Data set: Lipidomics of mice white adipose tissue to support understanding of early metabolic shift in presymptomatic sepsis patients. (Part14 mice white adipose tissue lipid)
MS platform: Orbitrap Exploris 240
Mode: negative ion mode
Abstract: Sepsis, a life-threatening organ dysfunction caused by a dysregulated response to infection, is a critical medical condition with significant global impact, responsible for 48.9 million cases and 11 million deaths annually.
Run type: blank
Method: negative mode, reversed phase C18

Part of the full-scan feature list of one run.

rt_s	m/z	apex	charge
789	259.897	2.5e4	-
790	564.148	5.3e4	-
790	491.830	3.9e4	-
790	586.820	3.2e4	-
791	297.047	4.3e4	-
791	224.028	4.2e4	-
791	309.174	4.2e4	-
791	560.885	3.9e4	-
791	686.773	3.3e4	-
791	305.215	3.2e4	-
792	1206.135	4.5e4	-
792	1256.146	4.3e4	-
792	462.879	4.1e4	-
792	315.075	3.8e4	-
792	595.121	3.7e4	-
792	303.913	3.3e4	-
792	201.071	5.6e4	-
792	384.160	5.1e4	-
792	326.904	4.7e4	-
792	593.854	3.8e4	-
792	227.932	3.0e4	-
792	575.179	2.6e4	-
793	387.097	3.8e4	-
793	614.227	3.2e4	-
794	1257.148	4.8e4	-
794	266.968	3.2e4	-
794	289.938	2.3e4	-
794	265.887	4.7e4	-
794	581.526	4.0e4	-
795	454.134	5.5e4	-
795	610.190	5.2e4	-
795	355.158	4.9e4	-
795	706.821	4.4e4	-
795	592.836	3.3e4	-
795	490.112	3.2e4	-
795	378.275	2.7e4	-
796	379.936	4.3e4	-
796	466.161	4.1e4	-
796	293.179	3.8e4	-
796	305.900	3.5e4	-
